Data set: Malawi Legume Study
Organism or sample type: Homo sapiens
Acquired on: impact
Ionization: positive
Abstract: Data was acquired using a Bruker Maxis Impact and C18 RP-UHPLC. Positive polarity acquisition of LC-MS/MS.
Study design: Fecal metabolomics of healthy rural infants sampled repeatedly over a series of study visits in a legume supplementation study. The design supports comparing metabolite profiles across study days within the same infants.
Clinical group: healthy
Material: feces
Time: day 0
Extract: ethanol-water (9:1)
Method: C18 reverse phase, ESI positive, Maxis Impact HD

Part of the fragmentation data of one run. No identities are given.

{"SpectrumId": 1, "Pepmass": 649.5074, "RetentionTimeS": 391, "MZ": [371.1878,353.2595,352.2582,351.2541,337.1089,322.2465,321.2431], "i": [0.03,0.02,0.06,0.39,0.02,0.24,1.00]}

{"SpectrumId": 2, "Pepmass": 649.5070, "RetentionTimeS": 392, "MZ": [353.2599,352.2563,351.2535,351.2054,337.1150,323.2557,322.2476,321.2429], "i": [0.02,0.12,0.46,0.02,0.02,0.02,0.27,1.00]}

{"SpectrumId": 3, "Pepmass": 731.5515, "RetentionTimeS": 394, "MZ": [681.5446,417.2800,393.2537,392.2518,391.2496,391.1853,365.3184,365.1541,364.2913,363.2931,363.2188,337.1152,331.2283,303.1121,253.2536,237.1406,226.9525,184.0752], "i": [0.03,0.03,0.06,0.16,1.00,0.06,0.05,0.09,0.04,0.32,0.04,0.03,0.04,0.03,0.04,0.04,0.03,0.08]}

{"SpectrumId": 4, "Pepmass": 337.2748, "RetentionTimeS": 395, "MZ": [337.2743,81.0697], "i": [1.00,0.01]}

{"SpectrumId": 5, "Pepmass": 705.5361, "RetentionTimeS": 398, "MZ": [393.2577,392.2516,391.2496,338.2758,338.1104,337.2757,337.1069,184.0759], "i": [0.03,0.24,1.00,0.03,0.03,0.09,0.22,0.02]}

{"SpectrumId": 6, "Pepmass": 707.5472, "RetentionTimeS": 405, "MZ": [379.2729,378.2740,377.2701,355.2763,354.2715,353.2702,184.0768], "i": [0.03,0.20,1.00,0.03,0.15,0.75,0.03]}

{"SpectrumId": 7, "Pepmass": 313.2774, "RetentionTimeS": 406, "MZ": [313.2758,311.2545,295.2630,253.2591,235.2453,151.1491,149.0599,137.1341,125.1349,123.1175,111.1156,110.1037,109.1028,97.1020,96.0904,95.0868,83.0877,81.0704], "i": [0.16,0.13,0.06,0.25,0.21,0.08,0.11,0.24,0.10,0.44,0.13,0.09,0.65,0.55,0.07,1.00,0.34,0.60]}

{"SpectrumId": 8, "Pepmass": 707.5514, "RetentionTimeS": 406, "MZ": [527.4101,379.2748,378.2746,377.2704,354.2738,353.2697,350.2611], "i": [0.02,0.04,0.26,1.00,0.17,0.67,0.03]}

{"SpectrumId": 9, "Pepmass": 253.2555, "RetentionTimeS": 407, "MZ": [253.2554,231.1445,195.0157,185.0276,165.1718,151.1454,149.1252,129.1086,127.9869,111.1203,110.1027,109.0994,97.0949,96.0883,95.0862,85.0644,83.0865,81.0723], "i": [1.00,0.08,0.16,0.05,0.06,0.08,0.08,0.07,0.08,0.07,0.07,0.15,0.15,0.15,0.56,0.07,0.67,0.17]}

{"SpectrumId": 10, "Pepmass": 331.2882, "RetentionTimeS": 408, "MZ": [313.2805,296.2712,295.2658,271.2676,253.2559,235.2452,151.1499,149.0611,137.1343,123.1183,111.1189,109.1025,98.1065,97.1025,95.0866,83.0864,82.0726,81.0706], "i": [0.27,0.09,0.22,0.10,0.30,0.27,0.09,0.11,0.27,0.55,0.12,0.72,0.10,0.46,1.00,0.55,0.08,0.55]}

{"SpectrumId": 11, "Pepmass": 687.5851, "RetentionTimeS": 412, "MZ": [353.2718,312.2658,311.2622,300.3029,299.2986,293.2531,281.2874,263.2764,251.2400,233.2293,137.1346,135.1178,123.1181,109.1022,97.1022,95.0871,83.0866,81.0709], "i": [0.23,0.20,1.00,0.08,0.36,0.13,0.10,0.08,0.11,0.14,0.10,0.09,0.15,0.14,0.10,0.21,0.08,0.14]}

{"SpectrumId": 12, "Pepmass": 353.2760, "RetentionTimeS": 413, "MZ": [294.2591,293.2509,251.2438,233.2298,163.1500,151.1493,137.1327,135.1175,123.1172,121.1026,109.1022,97.1005,95.0869,93.0720,83.0868,82.0750,81.0705,79.0552], "i": [0.08,0.37,0.06,0.21,0.07,0.10,0.11,0.14,0.33,0.16,0.52,0.09,1.00,0.08,0.12,0.07,0.55,0.06]}

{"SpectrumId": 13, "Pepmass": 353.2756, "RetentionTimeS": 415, "MZ": [294.2660,293.2531,251.2367,233.2274,149.1368,137.1336,135.1171,123.1171,121.1018,110.1083,109.1016,107.0860,97.1018,96.0900,95.0864,93.0693,83.0882,81.0709], "i": [0.16,0.27,0.09,0.41,0.12,0.17,0.17,0.29,0.35,0.10,0.64,0.09,0.19,0.10,1.00,0.13,0.17,0.89]}

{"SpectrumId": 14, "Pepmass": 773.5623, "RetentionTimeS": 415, "MZ": [405.2715,404.2885,403.2858,403.2177,394.2670,393.2664,333.2416,184.0761], "i": [0.03,0.20,0.80,0.02,0.18,1.00,0.03,0.03]}

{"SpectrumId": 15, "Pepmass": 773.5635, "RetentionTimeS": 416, "MZ": [447.1907,405.2964,404.2916,403.2879,403.2385,403.2042,403.1673,403.0883,401.2617,395.2701,394.2670,393.2654,393.1826,326.7542,219.0234,184.0732], "i": [0.02,0.07,0.20,1.00,0.07,0.02,0.03,0.02,0.02,0.04,0.24,0.96,0.02,0.02,0.03,0.05]}

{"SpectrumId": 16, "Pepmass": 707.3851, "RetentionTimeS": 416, "MZ": [704.5911,566.5499,394.2631,393.2701,381.3122,380.2868,379.2859,377.2901,376.7795,365.1335,349.2392,338.1127,337.1081,323.1605,184.0772,159.8552,109.1073], "i": [0.03,0.05,0.09,0.26,0.02,0.03,0.14,0.02,0.03,0.03,0.02,0.11,1.00,0.02,0.13,0.03,0.03]}

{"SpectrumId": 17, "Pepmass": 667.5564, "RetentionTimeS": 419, "MZ": [665.3409,623.4691,524.5212,523.4844,354.2731,353.2701,350.7655,349.2100,340.3073,339.2975,338.2768,337.2763,337.1168,334.2567,331.2100,323.0896,299.2003,295.1140], "i": [0.03,0.06,0.04,0.05,0.20,0.32,0.03,0.03,0.03,0.06,0.29,1.00,0.04,0.04,0.03,0.02,0.04,0.04]}

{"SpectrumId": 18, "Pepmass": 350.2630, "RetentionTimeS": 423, "MZ": [350.2642,347.6928,331.2926,331.2202,314.2812,313.2743,313.2142,293.1743,257.2495,251.2275,239.2371,223.0503,167.0230,125.1352,112.0331,97.1022,85.1029,81.0661], "i": [1.00,0.08,0.09,0.46,0.13,0.58,0.16,0.10,0.11,0.09,0.34,0.08,0.09,0.13,0.08,0.11,0.17,0.09]}

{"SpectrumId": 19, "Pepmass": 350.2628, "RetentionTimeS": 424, "MZ": [350.2628,331.2937,313.2791,291.1971,241.2522,240.2443,239.2408,238.1408,231.1587,231.0553,193.0822,166.1763,151.1026,131.0005,123.0771,99.1188,96.0921,85.1024], "i": [0.37,0.22,1.00,0.19,0.16,0.46,0.35,0.26,0.19,0.17,0.16,0.17,0.18,0.25,0.18,0.18,0.23,0.45]}

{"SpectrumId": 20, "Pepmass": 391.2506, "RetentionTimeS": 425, "MZ": [391.2500,389.3185,389.2532,354.2811,333.2430,333.2173,331.2198,319.2822,302.1689,249.2274,233.2347,195.1242,142.0152,125.0231,121.1024,103.0380,90.0624,83.0794], "i": [1.00,0.03,0.02,0.02,0.08,0.04,0.04,0.02,0.03,0.02,0.02,0.02,0.02,0.02,0.02,0.02,0.02,0.02]}

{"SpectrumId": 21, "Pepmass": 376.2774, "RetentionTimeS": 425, "MZ": [376.2759,357.3071,357.2335,339.2953,339.2256,283.2606,265.2567,248.2500,247.2451,244.1538,223.0524,149.0142,131.0044,121.0354,112.0295,97.1021,83.0867,81.0715], "i": [1.00,0.09,0.07,0.38,0.10,0.11,0.56,0.09,0.18,0.18,0.11,0.09,0.07,0.07,0.10,0.17,0.11,0.07]}

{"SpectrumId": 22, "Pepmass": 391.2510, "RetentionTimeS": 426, "MZ": [391.2536,389.2161,365.1949,333.2425,312.7251,307.1942,305.1235,301.1435,291.1114,263.2383,231.2208,196.1024,195.1085,195.0601,141.0930,134.0956,81.0338,79.0539], "i": [1.00,0.05,0.08,0.11,0.09,0.04,0.05,0.07,0.06,0.04,0.05,0.06,0.04,0.06,0.04,0.06,0.06,0.04]}

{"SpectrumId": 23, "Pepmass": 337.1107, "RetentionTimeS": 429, "MZ": [337.1086,335.2253,292.2726,265.2569,261.2890,261.2556,256.1234,250.0611,227.0953,149.1397,121.1075,111.1187,111.0797,97.1040,95.0868,91.0514,83.0886,81.0724], "i": [1.00,0.01,0.02,0.01,0.01,0.02,0.01,0.01,0.01,0.01,0.01,0.02,0.03,0.01,0.03,0.01,0.03,0.04]}

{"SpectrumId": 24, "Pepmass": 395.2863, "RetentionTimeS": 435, "MZ": [395.2832,393.2726,378.2985,355.1973,353.1760,335.2574,325.2146,313.2770,288.6802,251.1245,248.1365,135.0739,95.0791,86.1004,85.0319,84.0884,83.0841,81.0683], "i": [1.00,0.14,0.02,0.04,0.04,0.02,0.06,0.03,0.03,0.02,0.03,0.02,0.03,0.03,0.04,0.03,0.03,0.03]}

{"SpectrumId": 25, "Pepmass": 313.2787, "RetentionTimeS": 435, "MZ": [313.2778,311.2569,253.2547,253.2115,235.2451,151.1499,149.0631,137.1354,123.1189,123.0429,111.1180,109.1025,97.1032,96.0918,95.0872,85.0712,83.0865,81.0710], "i": [0.11,0.08,0.39,0.08,0.43,0.18,0.34,0.15,0.28,0.10,0.17,0.49,0.23,0.13,1.00,0.11,0.28,0.80]}

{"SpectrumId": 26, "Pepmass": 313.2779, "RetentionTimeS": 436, "MZ": [311.3216,311.2561,253.2512,235.2404,193.1959,153.1669,149.0629,137.1324,125.1346,123.1182,111.1186,109.1027,97.1020,96.0860,95.0872,85.1043,83.0867,81.0712], "i": [0.09,0.08,0.09,0.12,0.10,0.07,0.37,0.12,0.11,0.29,0.14,0.39,0.33,0.11,1.00,0.12,0.46,0.26]}

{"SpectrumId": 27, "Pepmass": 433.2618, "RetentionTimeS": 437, "MZ": [433.2618,430.4797,415.2235,409.2834,396.2903,395.2798,353.2623,341.1356,299.8948,289.0486,226.9772,226.9529,223.1010,192.9831,162.9991,158.9653,121.1008,91.0534], "i": [1.00,0.04,0.03,0.03,0.04,0.13,0.04,0.03,0.03,0.03,0.06,0.04,0.05,0.03,0.03,0.04,0.04,0.04]}

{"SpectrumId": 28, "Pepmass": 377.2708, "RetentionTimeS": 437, "MZ": [377.2708,375.2710,375.2183,349.2028,342.2245,295.2464,273.0492,227.2127,192.9839,184.0701,179.0960,151.0985,125.0151,97.0966,89.0569,83.0850,81.0713,80.9506], "i": [1.00,0.06,0.06,0.06,0.06,0.06,0.07,0.07,0.08,0.06,0.06,0.07,0.06,0.06,0.06,0.06,0.12,0.06]}

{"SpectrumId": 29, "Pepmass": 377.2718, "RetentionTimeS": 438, "MZ": [377.2682,359.2284,357.3138,347.1579,346.2650,337.2083,336.1915,325.6670,322.7612,272.2687,255.2589,251.1245,251.0497,213.2211,183.2120,163.0786,149.0639,81.0696], "i": [1.00,0.06,0.05,0.04,0.05,0.03,0.04,0.03,0.05,0.03,0.04,0.04,0.04,0.03,0.06,0.05,0.07,0.04]}

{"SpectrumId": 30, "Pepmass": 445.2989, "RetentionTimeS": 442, "MZ": [445.2992,443.3455,443.2763,429.2585,425.3122,385.2799,381.3055,378.9879,331.9570,307.2240,275.0902,266.2633,265.2541,183.0393,168.0390,132.0806,131.0742,119.0862], "i": [1.00,0.18,0.03,0.03,0.03,0.07,0.04,0.03,0.04,0.03,0.03,0.03,0.03,0.03,0.03,0.03,0.03,0.03]}

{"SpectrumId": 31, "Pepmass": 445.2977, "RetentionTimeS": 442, "MZ": [445.2994,443.3370,443.2967,443.2141,409.4175,399.9484,381.3124,345.2395,339.2200,337.2000,319.3847,314.9012,311.9624,309.1768,264.9944,234.0936,187.1453,181.0813], "i": [1.00,0.15,0.06,0.07,0.08,0.07,0.12,0.07,0.07,0.05,0.05,0.06,0.08,0.07,0.06,0.09,0.05,0.08]}

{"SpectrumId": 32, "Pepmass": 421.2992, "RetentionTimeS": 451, "MZ": [421.2983,419.3211,419.2389,419.2083,418.2361,405.3667,379.2278,363.3009,363.1026,362.2752,351.2935,301.2206,298.9515,295.1190,258.0200,233.1271,137.1021,136.0743], "i": [1.00,0.05,0.04,0.05,0.03,0.05,0.03,0.03,0.03,0.02,0.18,0.02,0.04,0.02,0.04,0.03,0.02,0.03]}

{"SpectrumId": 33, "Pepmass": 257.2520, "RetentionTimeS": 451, "MZ": [257.2495,239.1415,188.0570,187.1667,159.1424,153.1635,145.1261,137.1324,117.0945,111.0898,109.1071,103.0794,101.0616,97.0660,89.0653,89.0508,85.1005,83.0871], "i": [1.00,0.05,0.05,0.05,0.05,0.05,0.05,0.06,0.09,0.05,0.05,0.07,0.08,0.06,0.05,0.05,0.08,0.07]}

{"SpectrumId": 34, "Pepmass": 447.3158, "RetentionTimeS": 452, "MZ": [447.3145,445.2452,445.2172,445.1841,444.3426,444.2430,421.3675,381.2964,380.3053,379.2929,287.1055,285.1035,253.9330,195.1031,183.1700,158.9638,145.0659,82.9472], "i": [1.00,0.15,0.07,0.04,0.05,0.05,0.08,0.05,0.05,0.16,0.04,0.05,0.05,0.05,0.04,0.05,0.05,0.05]}

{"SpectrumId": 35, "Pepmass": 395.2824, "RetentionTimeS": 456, "MZ": [395.2848,393.3397,393.2675,393.2347,393.1943,377.3148,353.2851,350.1331,346.7221,341.1681,337.1779,335.2749,329.2285,328.2339,327.2269,196.0880,115.0770,86.0978], "i": [1.00,0.07,0.15,0.06,0.03,0.04,0.03,0.02,0.03,0.02,0.02,0.03,0.02,0.04,0.05,0.03,0.02,0.03]}

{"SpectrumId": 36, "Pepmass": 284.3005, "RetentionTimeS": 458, "MZ": [284.2997,265.2579,247.2459,191.1845,181.1606,177.1641,163.1499,157.1192,149.1354,143.1129,135.1194,125.0983,111.1183,109.1007,102.0945,95.0870,88.0763,85.1023], "i": [1.00,0.13,0.08,0.03,0.04,0.05,0.04,0.04,0.04,0.03,0.03,0.05,0.04,0.04,0.03,0.07,0.03,0.04]}

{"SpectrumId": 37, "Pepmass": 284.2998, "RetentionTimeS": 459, "MZ": [284.2987,265.2559,247.2477,213.1885,179.1829,163.1540,153.1321,139.1138,135.1197,121.1046,109.1034,101.0608,99.1184,97.1031,97.0662,95.0867,85.1015,81.0727], "i": [1.00,0.20,0.24,0.09,0.07,0.06,0.10,0.15,0.18,0.07,0.07,0.07,0.07,0.09,0.07,0.12,0.18,0.08]}

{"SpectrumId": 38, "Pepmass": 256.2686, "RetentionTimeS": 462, "MZ": [256.2691,195.0178,190.0108,189.1237,187.1274,166.9937,112.1173,84.0819,80.9518], "i": [1.00,0.04,0.06,0.03,0.04,0.04,0.07,0.10,0.07]}

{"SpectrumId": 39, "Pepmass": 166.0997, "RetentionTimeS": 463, "MZ": [166.1019,149.0700,148.0894,126.0585,125.0921,124.0891,108.9917,107.0631,95.0600], "i": [0.97,0.10,0.07,0.04,0.08,1.00,0.05,0.03,0.05]}

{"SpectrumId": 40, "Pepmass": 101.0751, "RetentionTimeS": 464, "MZ": [101.0721,98.0063,83.0889], "i": [1.00,0.11,0.07]}

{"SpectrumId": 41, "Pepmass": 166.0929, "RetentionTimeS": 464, "MZ": [150.0639,148.0959,125.0751,124.0886,123.0846,120.9683,105.0465], "i": [0.06,0.17,0.14,1.00,0.05,0.04,0.09]}

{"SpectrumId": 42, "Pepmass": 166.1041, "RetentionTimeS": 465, "MZ": [148.0875,126.0755,125.0909,125.0630,124.0885,123.0797,121.9018,121.0883,120.0843,95.0902,80.9484], "i": [0.08,0.04,0.12,0.06,1.00,0.07,0.04,0.03,0.04,0.06,0.04]}

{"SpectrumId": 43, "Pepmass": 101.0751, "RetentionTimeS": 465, "MZ": [101.0728,83.0895], "i": [1.00,0.14]}

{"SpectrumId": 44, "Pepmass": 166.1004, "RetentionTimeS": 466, "MZ": [166.1006,151.0085,148.0833,133.9784,125.0888,124.0893,102.9519,83.0648], "i": [1.00,0.05,0.03,0.03,0.10,0.66,0.02,0.04]}

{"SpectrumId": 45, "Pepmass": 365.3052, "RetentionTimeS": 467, "MZ": [365.3025,363.1726,358.9795,317.3144,302.0528,247.1473,177.0902,163.0752,158.9657,151.0346,149.0290,109.0092,99.1205,90.9784,87.0479,80.9489], "i": [0.79,0.38,0.34,0.68,0.79,0.51,0.51,0.55,0.68,0.55,1.00,0.74,0.64,0.98,0.87,0.94]}

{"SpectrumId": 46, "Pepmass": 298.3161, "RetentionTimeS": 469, "MZ": [298.3165,263.1609,258.8725,257.2830,257.2508,257.1514,256.2671,241.1115,209.1188,184.8837,177.1133,176.1222,143.0742,127.1127,123.1201,121.1083,105.0066,87.0458], "i": [1.00,0.09,0.06,0.14,0.11,0.10,0.44,0.11,0.07,0.08,0.08,0.07,0.07,0.07,0.09,0.09,0.08,0.13]}

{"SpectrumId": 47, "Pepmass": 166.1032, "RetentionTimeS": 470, "MZ": [166.1013,150.0700,148.0899,133.9803,125.0849,125.0692,124.1154,124.0886,108.0560,85.0491], "i": [1.00,0.04,0.14,0.07,0.10,0.08,0.04,0.81,0.04,0.05]}

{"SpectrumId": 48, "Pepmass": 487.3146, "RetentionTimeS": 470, "MZ": [487.3123,485.3835,485.2719,361.1326,314.2722,313.3885,313.2818,307.1177,257.2150,205.2051,190.9973,177.0000,165.0562,162.1141,152.9725,148.0245,137.0976,83.0869], "i": [1.00,0.26,0.07,0.06,0.11,0.07,0.10,0.07,0.06,0.06,0.08,0.06,0.06,0.06,0.06,0.06,0.06,0.06]}

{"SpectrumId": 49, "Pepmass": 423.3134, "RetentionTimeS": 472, "MZ": [423.3150,421.2349,399.1855,343.1629,301.1183,255.0631,242.8501,233.0276,231.1054,226.9426,216.9305,210.8866,195.1277,193.0838,180.9916,168.0702,168.0387,90.9783], "i": [1.00,0.08,0.05,0.04,0.04,0.04,0.04,0.05,0.04,0.05,0.08,0.05,0.07,0.06,0.12,0.04,0.05,0.06]}

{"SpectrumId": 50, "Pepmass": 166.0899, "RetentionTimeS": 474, "MZ": [151.0868,148.0925,127.0987,125.0905,125.0658,124.0895,123.0916,84.0560,83.0644], "i": [0.02,0.06,0.03,0.06,0.02,1.00,0.04,0.03,0.03]}

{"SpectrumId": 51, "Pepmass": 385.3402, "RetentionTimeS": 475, "MZ": [383.2841,368.2992,284.2725,283.2690,270.3163,266.2631,265.2569,265.2111,248.2538,247.2451,199.1725,190.9101,167.1453,153.1274,129.0947,109.1019,103.0781,97.1021], "i": [0.22,0.06,0.06,0.20,0.06,0.16,1.00,0.07,0.10,0.16,0.07,0.06,0.10,0.09,0.05,0.08,0.21,0.07]}

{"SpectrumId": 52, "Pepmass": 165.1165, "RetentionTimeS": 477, "MZ": [165.1165,148.0908,147.1234,125.0930,125.0683,124.0901,123.0931,107.0590], "i": [0.29,0.18,0.07,0.09,0.06,1.00,0.10,0.09]}

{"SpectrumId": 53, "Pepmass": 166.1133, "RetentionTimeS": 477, "MZ": [148.0892,125.0884,125.0689,124.0896,123.0937,122.0795,107.0607,85.0424,83.0631], "i": [0.14,0.08,0.08,1.00,0.05,0.03,0.05,0.07,0.05]}

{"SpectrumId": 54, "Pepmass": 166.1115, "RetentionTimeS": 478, "MZ": [151.0212,148.0874,147.0977,138.0925,127.0545,125.0878,124.0886,110.8958,109.0853,108.0652,84.0847,84.0470,83.0620], "i": [0.07,0.14,0.08,0.06,0.05,0.25,1.00,0.07,0.10,0.08,0.06,0.13,0.10]}

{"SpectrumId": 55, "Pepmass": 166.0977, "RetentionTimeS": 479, "MZ": [166.1011,148.0879,126.0881,125.0890,125.0631,124.0892,109.0728,107.0638,107.0488,84.0429,83.0367,80.9459], "i": [0.73,0.12,0.03,0.02,0.06,1.00,0.03,0.10,0.03,0.05,0.04,0.04]}

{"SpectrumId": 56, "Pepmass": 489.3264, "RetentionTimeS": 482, "MZ": [489.3257,487.3684,487.3268,484.7658,445.2702,435.2286,430.3056,395.1752,352.8947,345.9024,300.8060,284.8177,226.9536,218.9292,206.1110,191.1778,131.0889,104.9935], "i": [1.00,0.12,0.10,0.05,0.08,0.07,0.10,0.06,0.07,0.05,0.05,0.06,0.08,0.05,0.06,0.06,0.07,0.05]}

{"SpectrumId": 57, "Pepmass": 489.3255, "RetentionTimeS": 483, "MZ": [489.3265,487.3909,487.3320,486.3598,445.2625,445.2329,430.3109,404.3935,375.3331,359.1967,354.9185,228.1436,190.0246,166.0708,158.9644,147.0535,93.0717,80.9483], "i": [1.00,0.14,0.14,0.07,0.06,0.08,0.14,0.06,0.06,0.08,0.08,0.07,0.12,0.07,0.09,0.07,0.05,0.06]}

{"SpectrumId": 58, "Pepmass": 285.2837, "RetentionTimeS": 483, "MZ": [285.2834,268.1496,266.2667,247.2539,243.2362,234.9078,215.2048,187.1759,159.0964,158.0603,151.0473,125.0964,121.1014,103.0769,95.0847,89.0652,85.1022,83.0877], "i": [1.00,0.09,0.06,0.06,0.10,0.06,0.06,0.06,0.09,0.06,0.06,0.06,0.06,0.14,0.16,0.06,0.11,0.08]}

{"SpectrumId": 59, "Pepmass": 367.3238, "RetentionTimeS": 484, "MZ": [367.3260,365.1450,317.7889,310.1684,305.2528,282.8210,244.0392,241.9688,238.2095,223.1016,219.1253,205.9944,184.8972,169.0317,168.0487,161.1373,139.0948,85.0652], "i": [1.00,0.34,0.06,0.05,0.08,0.04,0.06,0.04,0.08,0.06,0.05,0.04,0.11,0.04,0.06,0.05,0.06,0.05]}

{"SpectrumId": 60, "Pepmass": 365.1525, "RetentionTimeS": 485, "MZ": [363.2637,348.2248,347.1909,340.9949,307.2225,307.1562,280.2025,257.8229,252.8850,238.8936,227.1196,226.9552,223.1338,184.8913,176.9561,158.9681,137.0587,87.0461], "i": [0.30,0.31,0.30,0.44,0.37,0.26,0.32,0.31,0.27,0.40,0.38,0.93,0.33,0.58,0.44,1.00,0.37,0.35]}
